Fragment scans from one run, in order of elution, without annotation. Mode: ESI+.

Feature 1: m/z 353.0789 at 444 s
60.062 33
84.087 33
88.076 33
96.081 33
106.035 33
127.036 67
175.125 67
185.045 67
202.071 100
222.078 67
224.784 100
225.169 67
228.966 67
308.190 67

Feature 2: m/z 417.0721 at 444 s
97.031 100
123.059 17
127.031 9
195.001 9
210.147 31
227.177 13
228.161 13
237.009 47
336.228 13
337.211 22
354.243 13
355.222 22
372.250 17
417.072 31

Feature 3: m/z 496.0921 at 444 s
86.095 33
89.065 33
104.111 33
137.023 33
138.059 33
144.108 33
152.054 67
159.036 33
169.100 33
177.115 67
193.094 33
202.070 100
217.083 33
417.224 67

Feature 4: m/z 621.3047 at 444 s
136.069 33
162.074 33
187.069 33
188.041 33
211.112 33
220.031 33
229.121 67
243.114 33
259.092 33
269.087 33
290.056 67
305.173 100
496.199 67
541.154 67

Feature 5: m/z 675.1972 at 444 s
70.067 33
129.100 33
188.093 33
204.090 33
255.099 33
275.116 33
302.083 33
323.152 33
394.083 33
399.205 33
415.034 33
449.185 100
595.240 67
646.245 100

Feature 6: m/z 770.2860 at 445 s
186.071 33
188.091 33
204.086 67
449.194 33
471.101 33
569.190 33
587.210 67
639.255 33
657.121 33
675.107 33
675.216 100
675.713 33
709.984 33
711.217 33

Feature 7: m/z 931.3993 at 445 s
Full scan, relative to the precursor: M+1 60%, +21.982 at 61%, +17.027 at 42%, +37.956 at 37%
111.047 50
161.093 25
319.158 25
320.135 25
321.152 25
405.120 25
409.183 25
442.192 25
589.255 100
619.205 50
660.277 50
766.308 50
814.413 100
825.354 50

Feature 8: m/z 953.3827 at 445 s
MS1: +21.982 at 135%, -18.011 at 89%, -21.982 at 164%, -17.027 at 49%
407.168 25
449.086 25
553.218 50
589.211 25
604.239 25
636.238 25
737.375 25
765.246 25
784.330 25
807.314 25
814.253 25
824.312 25
873.310 25
931.370 100

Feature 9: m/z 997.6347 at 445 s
204.088 40
307.125 20
486.190 20
660.227 20
754.292 20
770.000 20
866.066 20
896.375 20
904.281 20
918.344 20
938.756 20
952.876 40
953.366 80
997.631 100

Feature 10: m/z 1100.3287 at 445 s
204.090 25
380.119 25
528.144 25
621.168 25
710.243 25
953.088 25
953.427 25
988.853 25
997.427 75
997.622 100
997.888 75
998.013 25
1008.214 25
1020.387 25

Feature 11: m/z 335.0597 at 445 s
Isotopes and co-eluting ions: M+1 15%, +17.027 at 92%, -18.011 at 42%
70.070 50
84.086 100
98.975 50
114.095 50
116.071 100
122.062 100
128.076 50
129.076 50
130.047 50
147.089 50
161.130 50
175.121 100
178.090 50
206.119 100

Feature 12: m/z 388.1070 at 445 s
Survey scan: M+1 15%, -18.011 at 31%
71.014 8
85.029 9
129.057 5
131.036 4
159.031 100
177.040 14

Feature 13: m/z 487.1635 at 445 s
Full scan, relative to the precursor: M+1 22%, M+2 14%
56.054 33
102.056 67
114.090 67
116.099 33
129.102 33
136.062 33
179.050 33
198.147 67
250.092 100
286.140 67
399.216 67
452.278 67
469.309 67
470.308 67

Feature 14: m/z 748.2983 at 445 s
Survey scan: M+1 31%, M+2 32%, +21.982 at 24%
120.072 33
184.073 100
204.082 67
282.118 33
303.153 33
369.144 100
407.151 33
424.182 67
434.241 33
492.060 33
536.317 33
537.239 33
549.183 33
604.243 100

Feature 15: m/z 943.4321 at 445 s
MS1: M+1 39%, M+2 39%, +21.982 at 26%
184.069 12
188.085 6
369.144 12
418.215 12
592.148 6
637.274 6
748.056 6
748.272 25
748.818 6
780.372 6
824.365 100
863.343 6
883.217 6
925.422 12

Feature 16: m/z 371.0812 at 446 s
100.112 11
111.045 7
128.071 10
182.157 15
209.166 6
210.151 100
227.175 23
244.200 15
336.223 5
337.211 15
354.235 11

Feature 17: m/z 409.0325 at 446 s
60.086 10
70.070 10
84.080 10
86.100 10
97.033 10
116.055 10
126.054 10
135.063 10
156.067 10
217.031 39
233.013 19
265.158 49
391.185 19
393.244 100

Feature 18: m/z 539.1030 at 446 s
111.049 25
120.063 25
127.030 50
128.038 25
148.072 25
149.047 25
152.035 25
281.146 100
282.047 75
283.042 50
409.243 75
410.062 75
418.046 50
521.298 50

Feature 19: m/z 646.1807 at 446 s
102.057 18
126.061 18
129.107 18
144.066 18
182.043 100
184.058 18
200.051 35
218.067 88
369.147 35
394.097 35
418.032 35
496.112 35
539.244 35
610.189 35

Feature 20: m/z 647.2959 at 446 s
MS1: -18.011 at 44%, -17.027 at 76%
86.103 25
138.056 25
182.048 75
183.045 25
200.055 25
201.058 25
204.086 25
218.069 25
288.152 25
303.105 25
369.142 25
380.138 25
486.264 50
647.292 100

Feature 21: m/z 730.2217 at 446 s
244.112 50
374.151 50
377.128 50
486.180 50
527.118 50
545.147 43
545.708 43
594.270 50
629.282 50
630.170 50
647.213 100
686.223 50
712.286 100
713.223 50

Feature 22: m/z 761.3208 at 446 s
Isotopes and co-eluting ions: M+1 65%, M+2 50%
204.084 5
231.065 5
232.113 5
283.053 5
284.054 5
305.131 5
355.063 5
430.069 5
431.049 5
432.083 5
702.229 9
730.204 19
730.367 9
761.313 100

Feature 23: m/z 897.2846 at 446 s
393.055 34
512.108 17
527.154 51
530.123 67
676.181 51
689.219 17
730.261 17
761.306 100
761.887 17
782.313 34
788.409 17
817.207 17
879.200 17
879.305 17

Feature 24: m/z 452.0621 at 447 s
84.082 50
86.097 100
89.064 50
120.086 50
133.089 50
136.059 50
137.110 50
162.077 50
217.087 50
237.018 50
238.166 50
239.147 100
252.118 50
258.113 50

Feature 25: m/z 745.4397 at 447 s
70.067 67
126.059 67
204.080 33
211.112 33
212.105 33
222.097 67
356.078 33
366.156 33
373.167 67
384.138 33
413.156 67
644.317 67
692.277 100
710.340 100

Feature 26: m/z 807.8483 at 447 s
128.066 33
146.082 33
188.085 33
240.096 33
305.141 67
451.173 33
468.272 33
473.150 33
565.205 33
619.226 100
620.227 33
623.742 33
745.234 67
745.833 67

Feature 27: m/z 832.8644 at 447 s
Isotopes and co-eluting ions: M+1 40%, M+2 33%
160.092 75
301.136 25
319.140 50
355.063 100
356.068 25
359.158 25
430.078 25
449.203 25
465.211 50
504.081 25
620.213 25
701.350 25
708.106 25
807.881 50

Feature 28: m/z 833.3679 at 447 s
160.099 100
204.096 25
211.110 25
281.043 25
301.133 25
303.146 25
319.153 50
320.145 25
334.144 25
355.061 25
356.070 50
455.167 25
713.167 50
815.272 50

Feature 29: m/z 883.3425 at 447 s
125.073 100
129.056 20
204.086 60
236.063 20
277.092 20
404.156 80
480.157 40
493.233 20
496.146 20
573.234 20
609.283 20
833.192 40
833.342 40
833.748 40

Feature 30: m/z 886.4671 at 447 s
204.088 100
232.128 33
344.144 33
355.164 33
449.167 33
463.210 33
515.995 33
656.236 33
807.965 33
868.313 33
883.309 67
883.439 67
883.610 67
886.461 100

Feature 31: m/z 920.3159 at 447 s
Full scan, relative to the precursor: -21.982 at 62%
643.258 12
656.257 12
723.275 12
784.366 11
787.044 11
788.255 11
788.369 11
833.079 12
833.476 12
876.232 12
886.101 12
886.298 25
886.675 12
920.308 100

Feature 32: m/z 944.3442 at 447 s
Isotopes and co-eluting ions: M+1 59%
272.101 16
285.116 16
317.140 33
434.130 16
551.201 16
669.281 16
687.232 16
718.212 16
750.245 100
781.314 16
824.345 33
825.342 33
920.308 82
926.325 33

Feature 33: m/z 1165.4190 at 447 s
343.151 50
361.164 50
687.232 50
750.253 100
771.326 50
825.358 100
847.261 50
880.367 43
920.398 50
943.922 100
944.155 50
944.323 100
944.475 100
1165.419 100

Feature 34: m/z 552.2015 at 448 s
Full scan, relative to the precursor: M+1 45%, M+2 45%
124.048 13
202.066 26
214.103 13
221.083 13
240.096 13
268.118 13
281.054 26
336.187 13
355.058 13
369.144 13
372.147 13
398.206 26
460.143 26
552.198 100

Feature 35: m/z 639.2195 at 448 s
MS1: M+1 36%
128.079 33
129.107 33
144.071 33
170.081 33
173.067 33
188.091 67
276.143 33
376.148 33
418.170 67
420.094 33
552.184 67
552.300 100
579.716 67
580.210 67

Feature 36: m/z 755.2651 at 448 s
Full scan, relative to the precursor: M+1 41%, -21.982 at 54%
133.052 3
137.049 14
147.058 3
186.056 3
232.118 6
277.080 3
325.105 3
366.145 6
593.185 6
609.186 6
715.255 6
733.348 6
737.231 6
755.265 100

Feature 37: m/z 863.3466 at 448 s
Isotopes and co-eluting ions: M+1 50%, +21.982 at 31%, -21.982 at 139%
478.081 7
593.230 7
683.193 7
714.354 7
717.279 7
733.393 7
754.864 7
754.964 7
755.242 33
755.408 20
755.814 7
845.238 7
846.370 7
863.351 100

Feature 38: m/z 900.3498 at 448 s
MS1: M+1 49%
177.077 40
196.082 20
271.057 20
287.077 20
332.128 20
337.154 20
353.107 40
358.131 20
401.100 40
513.177 20
575.241 20
595.161 20
655.160 20
863.364 100

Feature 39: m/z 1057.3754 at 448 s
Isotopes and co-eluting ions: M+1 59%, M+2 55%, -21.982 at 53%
204.086 4
733.306 4
787.884 4
880.263 4
897.356 4
900.137 4
900.364 13
900.529 4
900.841 4
977.354 4
1004.982 4
1039.328 4
1040.293 4
1057.364 100

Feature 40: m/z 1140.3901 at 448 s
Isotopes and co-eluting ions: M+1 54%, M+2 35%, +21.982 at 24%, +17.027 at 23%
259.101 20
564.196 100
598.677 20
770.269 100
770.581 20
835.279 40
1027.163 20
1057.062 20
1057.195 40
1057.345 100
1057.560 20
1057.862 20
1122.384 40
1123.448 40

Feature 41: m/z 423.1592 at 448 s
70.069 100
102.056 50
112.088 50
134.027 50
139.040 50
144.084 50
149.019 100
154.050 50
157.101 50
211.144 100
314.107 100
351.121 100
393.241 100
406.133 100

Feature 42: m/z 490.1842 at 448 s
84.082 50
111.056 50
127.035 100
129.107 50
149.013 50
156.062 50
186.084 50
200.047 50
202.057 50
224.051 50
227.084 50
362.203 100
472.187 100
473.220 100

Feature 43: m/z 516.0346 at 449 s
84.044 33
127.035 33
163.965 33
202.067 33
205.986 33
216.059 33
228.163 33
229.157 33
247.979 33
265.991 33
340.003 67
442.033 67
471.311 100
490.182 67

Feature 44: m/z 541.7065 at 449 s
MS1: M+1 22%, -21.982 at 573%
59.064 20
84.084 20
101.073 20
104.112 20
240.137 20
258.141 40
283.037 20
287.089 20
324.161 20
328.120 20
341.194 20
365.968 20
516.260 40
541.714 100

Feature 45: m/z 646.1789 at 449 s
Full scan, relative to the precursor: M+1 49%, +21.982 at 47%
85.033 20
120.081 40
129.064 20
182.048 60
188.091 40
200.057 40
216.071 20
218.067 40
219.116 20
394.092 80
477.690 40
496.124 40
541.707 100
542.207 40

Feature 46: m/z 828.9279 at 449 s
181.049 16
202.069 16
211.110 32
229.119 32
257.114 16
317.138 32
364.129 32
416.209 32
418.218 16
510.128 16
651.840 32
652.271 64
680.235 32
828.918 100

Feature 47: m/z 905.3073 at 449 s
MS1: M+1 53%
416.197 7
478.062 7
592.210 7
651.844 7
652.249 7
747.349 6
756.331 7
828.449 7
828.934 28
829.250 14
829.404 28
830.229 7
887.243 7
905.312 100

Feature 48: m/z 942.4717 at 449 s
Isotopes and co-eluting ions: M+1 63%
319.145 18
651.987 35
717.850 15
731.263 15
734.867 15
828.898 35
829.387 53
880.309 18
905.025 18
905.304 100
905.448 35
924.324 18
925.243 18
942.480 88

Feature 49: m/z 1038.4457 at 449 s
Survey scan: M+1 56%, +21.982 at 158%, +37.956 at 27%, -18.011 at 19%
602.193 33
788.377 33
825.257 29
828.651 29
828.930 29
835.331 33
942.122 33
942.303 67
942.428 100
942.907 67
1002.390 33
1020.292 33
1021.419 33
1029.912 67

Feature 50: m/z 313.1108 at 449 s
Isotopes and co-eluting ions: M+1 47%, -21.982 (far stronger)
70.067 67
72.079 33
81.072 33
84.082 100
85.070 33
88.117 33
91.055 33
98.100 67
170.155 67
215.178 67
224.144 67
226.145 67
295.100 67
313.114 67

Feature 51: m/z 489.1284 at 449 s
96.043 2
118.083 2
128.063 2
138.023 2
199.106 5
204.038 5
264.038 5
266.021 9
284.040 46
302.061 5
327.080 5
380.122 5
460.073 5
489.123 100

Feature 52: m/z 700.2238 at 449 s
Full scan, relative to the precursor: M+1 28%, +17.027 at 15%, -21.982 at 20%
84.048 50
147.064 50
221.074 50
257.115 50
275.117 100
295.107 50
306.139 50
318.210 100
326.120 50
371.110 100
553.196 100
554.194 100
631.290 100
691.350 100

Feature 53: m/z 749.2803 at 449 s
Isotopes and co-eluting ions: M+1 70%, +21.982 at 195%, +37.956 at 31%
70.073 9
168.068 19
186.077 19
204.088 47
366.132 47
381.120 19
425.176 19
528.177 47
546.221 19
587.225 19
700.209 100
700.320 28
731.291 19
749.284 63

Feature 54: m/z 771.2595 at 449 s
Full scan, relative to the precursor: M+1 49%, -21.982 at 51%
126.061 2
129.056 2
186.071 2
204.094 5
391.160 2
395.186 2
528.187 7
699.989 2
705.245 2
748.826 2
749.153 2
749.322 5
753.247 5
771.253 100

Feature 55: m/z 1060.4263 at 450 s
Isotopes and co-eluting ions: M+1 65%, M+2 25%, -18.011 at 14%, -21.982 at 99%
112.049 8
177.081 8
204.078 8
323.132 8
337.110 8
367.125 8
385.092 8
500.064 8
513.165 8
700.313 8
749.445 8
771.257 100
771.409 17
1042.398 17

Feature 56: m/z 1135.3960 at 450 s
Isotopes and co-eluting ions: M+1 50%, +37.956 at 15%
723.215 7
771.073 7
771.834 7
946.230 6
952.473 6
954.456 6
1059.833 7
1060.099 7
1060.391 61
1060.767 7
1060.899 14
1117.306 7
1117.452 7
1135.388 100

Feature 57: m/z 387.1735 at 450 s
70.071 50
82.068 50
84.083 50
109.081 50
114.095 75
115.092 50
116.073 75
128.073 50
134.049 50
198.144 75
208.137 100
226.147 75
353.205 75
370.225 75

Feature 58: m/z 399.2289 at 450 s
56.056 7
61.014 5
72.082 5
75.027 5
84.051 5
97.029 68
102.056 50
114.101 7
136.062 61
145.036 7
250.095 100
267.145 7
298.103 9
355.249 7

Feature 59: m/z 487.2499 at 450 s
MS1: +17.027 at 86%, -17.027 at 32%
84.083 11
97.029 5
102.062 5
114.097 5
130.081 5
136.066 11
250.088 16
297.254 11
337.203 11
355.204 11
399.236 11
424.310 11
470.278 11
487.247 100

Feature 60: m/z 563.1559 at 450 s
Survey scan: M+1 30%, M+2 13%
139.036 15
202.062 39
204.090 15
266.033 15
282.087 15
284.043 100
300.098 23
302.056 15
318.105 39
330.129 23
350.085 15
460.067 15
519.151 23
545.144 23

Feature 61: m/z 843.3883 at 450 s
188.088 67
202.060 100
214.101 33
232.118 33
248.160 67
262.128 33
276.180 33
300.093 33
319.143 33
407.148 67
480.216 67
563.159 100
563.279 100
825.302 67

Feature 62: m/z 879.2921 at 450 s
170.085 33
187.108 33
204.092 33
350.145 33
530.217 33
548.246 33
572.179 33
588.744 33
595.230 33
632.198 33
658.239 33
817.288 67
843.356 100
843.912 100

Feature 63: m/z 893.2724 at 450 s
188.078 33
611.255 33
617.274 33
633.162 33
681.310 33
685.164 33
691.268 33
706.283 33
746.283 33
796.269 33
803.160 33
870.357 67
879.264 100
879.430 100

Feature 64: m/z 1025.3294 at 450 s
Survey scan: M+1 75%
184.074 20
204.078 20
332.136 20
366.130 20
368.160 20
478.069 20
512.188 20
580.237 20
783.300 20
893.127 40
893.249 100
893.371 40
895.316 40
945.374 80

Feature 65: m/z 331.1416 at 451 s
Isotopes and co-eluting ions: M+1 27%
58.067 14
59.064 9
70.069 9
84.087 9
86.104 9
96.084 9
98.985 31
100.074 9
112.066 9
114.091 100
127.025 9
130.086 23
268.069 14
286.081 19

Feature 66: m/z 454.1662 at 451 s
98.989 6
100.113 6
101.061 6
102.094 12
114.091 6
155.082 6
209.164 9
210.172 12
211.149 12
226.189 6
227.198 16
228.161 6
337.227 16
436.335 100

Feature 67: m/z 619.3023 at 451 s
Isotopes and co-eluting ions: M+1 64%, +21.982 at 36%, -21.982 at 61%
70.068 12
127.035 12
138.030 12
168.062 12
202.058 12
205.091 12
211.092 12
240.140 25
258.121 12
260.057 12
458.171 37
476.178 62
476.328 100
601.280 25

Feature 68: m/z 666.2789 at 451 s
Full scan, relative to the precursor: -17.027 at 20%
145.053 33
147.062 33
163.061 33
170.083 33
187.106 33
188.089 67
202.058 33
229.122 33
288.148 67
332.139 100
350.156 67
604.257 67
619.227 67
619.339 67

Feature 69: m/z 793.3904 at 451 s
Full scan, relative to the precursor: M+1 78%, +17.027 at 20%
86.101 40
127.036 20
130.086 60
204.080 40
304.146 20
332.134 20
391.160 20
407.174 20
433.235 40
521.221 20
542.225 20
606.245 20
614.181 40
666.264 100

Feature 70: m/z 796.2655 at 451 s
83.045 33
111.045 33
129.057 33
145.051 33
160.092 33
189.077 100
217.068 33
235.080 67
287.073 67
325.113 33
345.101 33
716.252 67
793.361 67
793.896 67

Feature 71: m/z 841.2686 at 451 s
160.098 77
188.093 48
230.107 16
248.123 89
275.114 32
319.146 46
320.151 16
407.171 24
418.213 16
465.203 16
536.246 40
576.216 16
594.237 100
824.382 40

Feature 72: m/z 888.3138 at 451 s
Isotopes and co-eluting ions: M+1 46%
193.073 56
248.127 33
319.148 33
325.108 33
365.103 76
369.131 22
383.117 100
407.168 22
461.129 22
479.145 22
497.146 22
536.243 45
840.955 33
841.378 44

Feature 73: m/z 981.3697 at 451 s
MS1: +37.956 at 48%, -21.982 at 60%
193.075 9
217.118 9
262.114 9
309.116 9
383.120 18
479.114 9
515.143 9
559.141 9
841.142 9
841.276 9
841.435 18
887.982 9
888.350 18
981.369 100

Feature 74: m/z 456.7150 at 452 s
71.074 50
84.077 50
104.109 50
114.061 50
184.089 50
185.093 50
210.155 100
211.143 50
213.120 50
214.124 50
226.147 50
228.163 100
241.136 50
326.099 100

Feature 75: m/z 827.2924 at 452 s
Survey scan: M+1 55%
160.098 20
204.086 40
303.156 40
391.177 20
413.150 20
464.100 40
489.042 20
492.173 20
522.014 20
563.269 20
565.315 20
582.182 40
667.371 100
667.875 40

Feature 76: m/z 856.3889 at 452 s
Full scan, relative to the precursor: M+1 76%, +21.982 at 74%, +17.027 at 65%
86.101 25
173.083 25
204.082 25
235.073 25
249.118 25
256.090 25
458.179 25
565.335 50
565.807 25
627.602 25
667.374 100
667.883 75
827.289 75
827.390 75

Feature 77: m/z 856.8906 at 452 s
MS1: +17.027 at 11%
183.112 50
204.088 50
248.114 50
262.116 50
293.090 50
718.774 50
740.302 50
775.708 50
827.269 50
838.324 50
839.134 50
839.309 100
847.344 50
848.031 50

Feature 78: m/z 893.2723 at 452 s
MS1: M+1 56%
200.095 7
255.084 7
256.081 7
358.176 7
541.099 7
551.201 7
637.242 7
678.269 7
740.298 7
747.312 7
822.881 7
849.337 7
856.869 100
857.379 20

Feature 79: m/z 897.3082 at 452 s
276.134 5
530.130 10
671.242 5
737.220 5
817.304 10
856.482 5
875.787 5
879.247 5
879.359 10
880.301 5
884.325 5
892.640 5
893.345 20
897.302 100

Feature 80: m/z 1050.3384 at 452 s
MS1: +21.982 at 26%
218.045 35
525.175 35
543.184 69
556.121 17
582.277 17
592.176 17
809.177 17
817.276 17
827.265 17
845.222 17
853.253 17
863.236 86
897.319 100
1050.330 86

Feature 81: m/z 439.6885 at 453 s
46.064 43
68.056 43
70.035 43
71.084 43
72.082 100
82.068 43
86.072 43
89.068 50
127.052 100
170.140 50
210.082 50
239.149 50
267.142 50
421.264 50

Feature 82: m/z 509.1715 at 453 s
70.063 20
110.062 20
112.088 20
128.042 20
136.067 20
138.026 20
147.058 20
173.144 40
236.028 20
249.139 20
263.086 20
365.196 40
491.156 40
509.167 100

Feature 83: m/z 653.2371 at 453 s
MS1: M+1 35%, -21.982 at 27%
277.070 3
380.088 3
395.172 3
437.179 3
455.184 3
455.715 3
457.292 3
468.225 3
473.112 3
509.240 6
534.148 3
635.277 3
636.262 3
653.232 100

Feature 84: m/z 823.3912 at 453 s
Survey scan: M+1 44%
204.088 9
262.127 5
504.273 9
614.270 5
617.328 5
618.292 9
636.298 18
653.304 5
668.179 5
717.168 14
717.330 9
717.831 9
805.346 14
823.384 100

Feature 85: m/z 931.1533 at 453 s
161.057 20
305.055 40
385.069 20
466.187 40
514.189 20
609.088 60
618.274 20
627.104 20
636.284 40
717.277 20
770.307 20
787.082 20
823.388 100
931.154 40

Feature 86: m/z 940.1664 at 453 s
81.038 33
136.057 33
161.059 33
305.040 33
385.071 67
447.176 33
466.139 33
483.068 100
627.111 33
787.078 67
823.392 67
930.970 67
931.081 100
931.201 67

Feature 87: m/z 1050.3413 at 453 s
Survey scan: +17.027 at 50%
385.052 33
525.164 33
543.169 33
820.000 29
820.245 29
823.380 29
827.215 33
832.526 29
833.378 29
845.241 33
863.247 67
939.884 67
940.138 100
940.444 67

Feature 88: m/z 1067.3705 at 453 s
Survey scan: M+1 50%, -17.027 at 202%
204.080 17
205.093 17
487.197 20
816.282 20
845.245 40
863.222 60
864.333 20
930.798 20
931.163 20
970.327 20
1032.280 20
1050.300 100
1050.491 40
1050.901 40

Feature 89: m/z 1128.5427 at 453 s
487.200 50
649.262 100
863.214 50
940.086 43
940.409 43
962.398 43
1031.363 50
1046.405 50
1048.415 50
1050.168 50
1050.327 100
1067.429 100
1067.801 50
1126.138 50

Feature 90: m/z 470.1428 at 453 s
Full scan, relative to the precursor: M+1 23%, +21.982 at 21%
179.054 13
308.096 6
336.225 4
435.328 31
453.349 100

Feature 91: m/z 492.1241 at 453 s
85.100 9
102.057 9
127.036 9
128.039 9
145.053 9
179.050 18
201.030 18
244.117 18
354.148 18
363.083 26
372.147 18
435.328 26
453.352 100
470.345 18

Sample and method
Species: Haliotis discus hannai
Mass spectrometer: ABI Sciex 5600 TripleTOF
This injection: acclimation: 30 °C for 62 days; treatment: 31 °C acute heat for 3 hours; material: hepatopancreas; method: positive ion mode, HILIC; heat exposure: group H exposure to 31°C for 3hours; chromatography: HILIC; Acquity UPLC BEH Amide (100 x 2.1mm, 1.7µm)
Title: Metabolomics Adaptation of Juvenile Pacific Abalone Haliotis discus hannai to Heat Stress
